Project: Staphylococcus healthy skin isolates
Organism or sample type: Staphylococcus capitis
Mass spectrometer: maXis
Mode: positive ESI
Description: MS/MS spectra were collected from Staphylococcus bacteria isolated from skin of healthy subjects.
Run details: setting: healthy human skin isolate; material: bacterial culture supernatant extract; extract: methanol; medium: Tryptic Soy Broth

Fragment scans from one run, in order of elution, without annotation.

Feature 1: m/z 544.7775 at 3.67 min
strong (>30%): 116.0716 211.1088 229.1550
medium (5-30%): 86.0984 136.0772 183.1465 195.1122 199.1227 199.1440 215.1381 225.0604 227.0944 230.1124 233.1299 234.1309 243.1047 244.0930 244.1306 245.1039 261.1232 263.1338 264.1296 271.1546 325.1295 325.1574 326.2071 327.2080 329.1873 344.1665 345.1347 360.1934 365.2239 453.2074 465.2013 489.2746 538.2439

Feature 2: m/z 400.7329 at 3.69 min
strong (>30%): 116.0731 229.1521 362.1854
medium (5-30%): 87.1006 116.0243 117.0752 120.0779 166.0693 175.1041 175.1288 183.1508 187.1081 189.1192 208.1451 215.1348 217.0793 227.1022 234.1322 239.1470 262.1126 267.1302 270.0596 273.1350 274.1129 277.1547 282.1507 284.1392 323.0306 324.2409 326.1711 342.1781 355.1473 385.1640 398.1253 399.1728 399.2016

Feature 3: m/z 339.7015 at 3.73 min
strong (>30%): 116.0703 212.1189
medium (5-30%): 86.0985 117.0726 167.0712 168.0857 169.0686 183.0806 185.1072 195.0905 212.0764 213.0836 213.1193 214.1185 223.0855 237.1257 240.1132 280.1811 287.1845 325.1367 325.2028 337.1741 338.1948
weak (<5%): 157.0856 166.0882 170.0982 174.1590 185.0772 197.1069 207.1384 268.0656 283.1555 297.1677 326.1904 326.2238 336.1748

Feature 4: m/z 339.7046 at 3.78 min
strong (>30%): 116.0698
medium (5-30%): 86.0930 132.1032 185.1071 197.0296 197.1294 200.1422 209.0955 211.1214 212.1191 213.1166 230.1178 240.1190 243.1143 262.1290 263.1344 270.1106 280.1744 293.1486 296.1001 325.2038 338.1674
weak (<5%): 244.1006 338.1275

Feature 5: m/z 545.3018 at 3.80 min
strong (>30%): 201.1207 229.1523 300.1862 383.2291
medium (5-30%): 116.0687 117.0757 136.0743 155.0838 169.0747 173.1279 183.1495 201.0685 202.1253 211.0949 216.0901 217.1254 218.1365 230.1195 230.1539 233.1302 235.1385 245.1099 245.1304 286.1833 297.1718 315.1346 326.2059 360.1900 384.2315 430.2188 463.2458 489.2661 502.2964 507.3415 518.2889 543.2948

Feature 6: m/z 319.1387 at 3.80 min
strong (>30%): 277.1266 319.1393
medium (5-30%): 231.1247 278.1308
weak (<5%): 132.1020 135.0721 138.0681 146.0586 148.0528 163.0662 164.0453 164.0735 175.0929 185.0676 189.1400 203.0828 205.0681 207.0238 214.0874 218.0811 221.0891 222.1146 232.1110 232.1410 233.1186 235.1164 250.1606 254.1395 259.1116 279.1248 285.1347 286.1567 300.1063 301.1375 308.1599 317.1872

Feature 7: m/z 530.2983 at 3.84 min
strong (>30%): 116.0689 229.1575 530.2972
medium (5-30%): 127.0846 154.0977 155.0821 169.0950 169.1311 171.0883 186.0568 194.0807 201.1236 213.1262 229.1027 230.1592 237.1094 245.1175 249.1700 252.1708 255.1136 259.1082 263.1432 298.1462 300.1469 303.1382 326.2033 353.1163 358.1564 372.1815 374.1659 376.2309 388.1867 399.2069 505.1317 520.1979 528.1954

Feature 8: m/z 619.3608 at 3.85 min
strong (>30%): 199.1104 199.1499 211.1408 227.1013 229.1553 230.1563 244.1310 245.1096 312.2251 342.1823 344.1805 345.1852 360.1970 455.2620
medium (5-30%): 116.0718 171.1469 175.1158 185.1656 208.1075 213.1587 217.1363 229.1281 230.1239 231.1214 231.1641 235.1485 246.1047 277.1003 316.1313 326.2097 411.2999 455.2079 457.2682 472.2234 555.3301 583.3087

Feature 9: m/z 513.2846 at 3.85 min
strong (>30%): 227.1188 229.1521 245.1117 255.1153 283.1088
medium (5-30%): 97.0665 116.0736 120.0654 120.0843 171.1530 195.1157 199.1470 206.1900 208.0838 211.1421 214.1667 218.1342 228.1077 231.1414 233.1307 244.1124 244.1360 246.1250 255.0658 256.1169 263.1446 270.1179 284.1166 285.1272 308.2054 326.1999 337.2233 360.1906 380.1750 398.2367 455.2739

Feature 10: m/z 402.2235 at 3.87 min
strong (>30%): 197.1326 243.1152 243.1367 244.1242 311.1494 402.2235
medium (5-30%): 86.0831 99.0870 106.0498 116.0576 118.0868 119.0562 133.0612 146.0594 163.0842 166.1050 167.1176 173.0779 175.9806 195.1531 201.1116 203.0780 227.0927 229.1544 230.0929 230.8039 239.1788 245.0473 261.1441 267.1247 269.1859 271.1331 274.1137 283.1871 358.1887 360.1816

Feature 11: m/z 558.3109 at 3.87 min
strong (>30%): 215.1395 219.1101 236.1405 264.1353
medium (5-30%): 116.0723 120.0789 151.0513 163.0469 183.1453 195.1113 200.1063 200.1471 216.1393 217.1342 223.1042 227.1087 229.1279 229.1558 230.1558 237.1174 245.1152 247.1454 265.1382 284.2004 295.0921 316.1881 344.1875 360.1878 361.1936 409.2291 425.2753 548.1594
weak (<5%): 263.1389 387.2339 555.2468 555.3441

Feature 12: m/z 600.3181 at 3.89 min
strong (>30%): 229.1544 230.1130 247.1189 275.1132 326.2078 360.1925 372.1645 485.2502 600.3181
medium (5-30%): 116.0700 179.0534 183.0673 183.1193 183.1493 184.1562 195.0959 211.1418 213.0920 213.1612 239.1750 244.1310 245.1389 248.1098 248.1219 263.1389 273.1364 276.1142 286.1699 327.1981 329.1840 361.1798 373.1790 451.2532 455.2802 457.2590 486.2404

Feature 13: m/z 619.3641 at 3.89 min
strong (>30%): 312.2305 344.1833 583.3320
medium (5-30%): 116.0721 183.1519 185.1644 195.1113 197.1290 199.1082 203.1097 213.1566 214.1630 215.1350 227.1041 229.0971 229.1166 229.1520 230.1174 244.1320 245.1265 326.1852 326.2158 342.1865 345.1909 355.1592 360.1950 409.2456 427.2504 455.2821 472.2773 503.2173 540.0033 584.3293 585.3454 616.3037 617.3335

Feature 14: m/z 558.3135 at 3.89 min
strong (>30%): 116.0709 195.1142 213.1232 215.1277 217.1192 229.1191 229.1498 236.1064 236.1387 245.1131 263.1484 264.1316 344.1725 360.1896
medium (5-30%): 171.1533 172.1548 175.0546 211.1602 219.1164 233.1591 240.1637 247.1421 285.1858 286.1078 286.1831 294.1464 308.0598 314.1936 331.1309 343.0715 440.1830 443.2457 464.1274 464.1667 537.3011 556.3676

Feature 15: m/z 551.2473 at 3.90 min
strong (>30%): 116.0732 229.1569 230.1177 551.2535
medium (5-30%): 159.0913 173.1013 183.1497 193.0955 211.1444 217.1049 217.1349 227.0545 229.0271 231.1237 245.1134 247.1170 251.1404 251.1543 255.1077 261.0900 263.1360 265.1298 305.0881 310.2111 326.2083 328.1973 338.2375 342.1711 365.2131 402.2071 420.2530 424.2343 438.1632 451.2189 462.2897 533.2267

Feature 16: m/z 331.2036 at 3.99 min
strong (>30%): 331.2027
medium (5-30%): 169.1354 200.1054 219.1314 232.1140 234.1423 237.0723 240.0660 255.0601 260.0643 262.0880 270.1731 284.1514 286.1846 289.2389 302.1050 312.1087 312.2078 329.2027 329.2601
weak (<5%): 279.1325

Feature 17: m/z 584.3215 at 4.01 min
strong (>30%): 183.1518 211.1458 231.1228 259.1219 326.2051 360.1942 584.3270
medium (5-30%): 120.0847 169.1320 212.1474 213.0924 213.1657 227.0745 229.1564 230.1575 232.1350 234.1355 244.1339 263.1430 311.1787 327.1967 338.2163 340.1592 344.1891 356.1764 360.1187 361.1919 406.1456 408.2636 422.2397 441.2536 455.2615 469.2517 470.2623 481.2865 582.3036

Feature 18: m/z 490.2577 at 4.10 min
strong (>30%): 229.1564
medium (5-30%): 154.0926 229.0934 230.1615 359.1578 360.1582 490.2549
weak (<5%): 86.0891 191.1431 197.1294 209.1667 287.0904 342.2360

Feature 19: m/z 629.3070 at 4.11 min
strong (>30%): 211.1456 229.1546 230.1128 273.1316 326.2032
medium (5-30%): 116.0678 130.0470 178.0624 183.1452 187.1074 212.1515 217.1544 227.1154 229.0985 229.1345 231.1102 232.1227 245.1155 261.1511 274.1349 278.1534 286.1762 289.1609 301.1220 327.2063 337.2005 360.1867 374.1703 383.2267 398.1793 404.1898 511.2697 512.2674 609.3430 626.3408 627.3555

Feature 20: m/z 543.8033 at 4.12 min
strong (>30%): 116.0716 229.1541
medium (5-30%): 117.0749 132.0984 183.1492 187.1085 190.0912 215.1399 217.1036 218.0932 227.1061 233.1402 244.1261 245.0996 255.0961 261.1390 279.1218 297.1464 321.1511 326.2061 342.1923 392.1722 416.2327 421.2121 465.2667 505.2588
weak (<5%): 119.0454 187.1494 199.0742 227.9233 230.1573 241.1322 319.1552 327.1827 359.1776 398.2670

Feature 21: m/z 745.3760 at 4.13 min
strong (>30%): 229.1534
medium (5-30%): 116.0746 169.1309 175.1225 197.1337 200.1435 209.0947 211.1374 230.1556 233.1355 242.1503 245.1163 258.1522 260.1442 326.2104 338.1377 342.1727 344.1774 360.1914 368.1783 386.1871 437.1956 499.2102 517.2297 550.2929 689.4114 745.3771
weak (<5%): 165.0625 170.1342 231.1585 251.1520 270.1510 314.1703 353.1810 357.1960 518.2300

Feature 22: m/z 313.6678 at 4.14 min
strong (>30%): 116.0704 273.1330 301.1277
medium (5-30%): 160.0505 178.0618 183.1524 200.1657 206.0534 207.0562 273.0840 274.1392 302.1370
weak (<5%): 184.1514 188.0471 205.0755 255.1058 273.0307

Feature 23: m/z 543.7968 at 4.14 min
strong (>30%): 116.0706 229.1548
medium (5-30%): 116.0440 120.0763 126.0608 155.0701 159.0864 183.1476 207.1083 208.1113 211.1507 215.1405 226.0736 228.1379 229.1215 230.1568 233.1394 239.0728 245.0977 245.1218 263.1357 284.1750 285.0706 312.1460 326.2018 330.1375 337.1629 348.1520 365.2025 376.2101 377.2026 387.1370 427.2077 437.7132 439.2942 444.2551

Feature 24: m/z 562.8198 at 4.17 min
strong (>30%): 171.1468 199.1392 229.1525 245.1119 344.1790
medium (5-30%): 118.0783 180.1097 185.0864 195.1084 198.0889 201.1017 211.0675 213.0762 215.1423 217.1159 227.0986 230.1167 242.1557 243.9881 244.0716 261.1150 326.1593 345.1841 350.1321 353.1569 356.1593 358.2127 362.1971 389.2027 394.1189 455.2693 456.2765 527.1712 560.3192 560.3718 561.3041

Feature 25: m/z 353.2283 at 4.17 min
strong (>30%): 353.2271
medium (5-30%): 117.1293 147.0223 229.1389 241.1105 250.1105 279.1194 306.1519 326.1023 335.2616
weak (<5%): 335.2148

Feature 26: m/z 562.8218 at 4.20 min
strong (>30%): 171.1501 199.1467 217.1217 229.1526 245.1196 344.1771 345.1808
medium (5-30%): 116.0600 118.0510 118.0671 118.0883 126.0571 173.1225 179.0762 197.0629 199.1118 200.1362 209.0882 223.1008 227.1034 227.1724 228.1134 229.1074 230.1550 241.1613 247.1319 263.1407 268.1696 295.1639 296.1359 317.1268 342.1783 394.2376 540.3140 559.9575 560.2828

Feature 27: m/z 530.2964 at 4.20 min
strong (>30%): 229.1572 530.2911
medium (5-30%): 101.0676 116.0743 130.0676 131.0690 155.0681 156.0887 175.1165 178.0152 178.1382 183.1423 187.1092 195.1128 225.0695 230.1200 230.1665 233.0903 238.1167 242.1492 244.1205 261.1561 285.1736 287.1731 303.1461 313.1513 326.2031 346.2437 366.2297 369.2412 376.2226 389.1443 394.2144 444.2284 497.2732 528.3395

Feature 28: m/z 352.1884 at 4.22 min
strong (>30%): 235.1070
medium (5-30%): 106.0293 136.0738 156.1369 179.1187 180.9128 189.1155 206.0749 207.0968 230.1578 236.1083 236.1424 238.1098 253.1224 277.1347 280.0987 292.0667 292.1803 327.0952 328.1116 331.0486
weak (<5%): 278.2477 332.1526

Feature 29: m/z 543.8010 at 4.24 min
strong (>30%): 116.0693
medium (5-30%): 120.0689 125.1159 169.1387 173.0929 195.0480 199.1541 208.0347 211.1171 213.0657 215.1352 216.1453 220.1141 227.1012 229.1550 230.0915 230.1156 231.1033 261.1320 312.1833 326.1675 326.2195 362.1899 374.0958 381.0740 382.1885 386.1693 387.1133 394.2076 429.1978 429.7251 452.9585 487.2029 510.4795 533.2441 541.3082

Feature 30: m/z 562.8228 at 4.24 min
strong (>30%): 193.0939 199.1094 226.1195 227.1033 229.1508 230.1186 244.1315 245.1229 344.1785 455.2467
medium (5-30%): 98.0649 118.0860 181.0943 183.1081 199.1471 203.1030 213.0874 214.1007 217.1308 221.0924 228.1028 243.1200 308.2100 327.1819 327.1978 342.1895 343.1827 345.1997 358.1773 358.2109 446.2005 457.2748 464.2378 468.2513 472.2356 541.7451

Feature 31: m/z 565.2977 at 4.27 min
strong (>30%): 193.0962 221.0947 229.1543 230.1122 344.1827
medium (5-30%): 116.0746 118.0889 120.0843 171.1504 172.1596 185.1585 199.1095 199.1358 208.0991 213.0916 217.1316 226.1154 227.1116 230.1535 231.1166 242.1530 245.1310 262.1578 278.1215 305.1392 326.1593 335.1163 342.1843 358.2151 427.2594 451.3015 454.2375 455.2537 468.2404 554.3426 562.2816

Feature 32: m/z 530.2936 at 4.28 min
strong (>30%): 229.1580 530.2986
medium (5-30%): 86.0978 126.0519 127.0865 130.0573 154.0837 166.0868 171.0349 188.1152 199.1358 200.1783 209.0907 211.1303 212.1150 229.1127 251.1501 252.1438 259.1342 264.1608 265.1583 271.1485 287.1357 295.1726 324.2267 341.1701 359.0980 360.1949 367.1185 376.2281 383.2385 384.1680 484.3232 515.1116 527.2709 528.3008

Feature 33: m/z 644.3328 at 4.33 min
strong (>30%): 229.1540
medium (5-30%): 183.1414 227.1209 229.1096 230.1628 241.1217 255.1099 257.1589 283.1043 284.1095 340.1910 344.1741 360.1941 380.1577 388.1862 493.2397 494.2411 644.3353
weak (<5%): 116.0721 187.0913 228.1215 231.1608 240.1756 244.1181 257.1411 258.1476 264.1356 267.1473 285.0951 289.1230 289.1557 296.1430 296.1756 344.1524 345.1611 624.3371

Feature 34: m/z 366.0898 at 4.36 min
strong (>30%): 348.0824 366.0902
medium (5-30%): 184.1530 197.1236 199.1396 209.1308 252.0615 262.0392 289.0647 293.0960 306.2090 321.0826 347.2003 349.0631 350.0839
weak (<5%): 270.0836 287.1052 292.1038 307.0666 346.0958

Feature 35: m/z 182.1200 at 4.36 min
strong (>30%): 182.1172
medium (5-30%): 136.1176 153.1169 155.1242

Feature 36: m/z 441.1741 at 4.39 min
strong (>30%): 266.1263 294.1217 441.1747
medium (5-30%): 86.0917 101.0687 117.0724 123.0425 167.0525 183.1510 185.0674 189.1576 192.1730 195.0507 211.1406 226.0907 227.1107 230.1080 231.2155 239.1107 247.1106 250.1099 258.2193 295.1284 296.0959 299.1385 342.2533 350.1257 369.1700 370.0967 379.0903 387.1895 397.1718 439.2105 439.2663 439.2982 439.3553

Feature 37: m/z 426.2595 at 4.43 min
strong (>30%): 215.1384 309.1790 424.2242
medium (5-30%): 95.0843 120.0796 167.0967 184.1194 199.1462 200.7632 201.1459 214.1170 215.0382 215.1020 216.1246 217.1225 218.1466 238.1698 253.1362 286.1693 292.2008 310.1842 313.1504 325.0968 351.1186 355.2035 377.2134 424.1573 426.2611
weak (<5%): 216.9984

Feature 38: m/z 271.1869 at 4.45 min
strong (>30%): 271.1906
medium (5-30%): 105.0717 197.0847 211.1580 215.0881 226.1665 253.1465

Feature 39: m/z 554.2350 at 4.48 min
strong (>30%): 229.1565 230.1144 263.1416 264.1157 292.1091
medium (5-30%): 88.0236 110.0694 118.0892 148.0608 209.1429 218.1419 226.1593 227.1356 228.1348 230.1504 231.1761 244.1272 244.1807 246.1236 247.0909 250.1761 280.1359 293.1011 308.0674 313.1393 320.0878 324.1811 325.1206 325.1809 326.2058 327.2186 336.1790 432.1284 534.2505 552.2278 552.2852

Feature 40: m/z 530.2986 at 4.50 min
strong (>30%): 229.1547 530.2992
medium (5-30%): 110.0682 116.0706 118.0816 155.0772 201.0923 216.1506 227.0806 230.1600 237.1964 243.1539 244.1437 245.2000 246.1392 258.1117 302.0677 304.0385 316.0723 320.1552 322.1452 326.2046 328.1809 330.0932 330.1478 339.1676 342.1411 352.1327 370.2655 376.2293 409.2227 447.1791 452.2924 491.7168 505.2460 511.2882
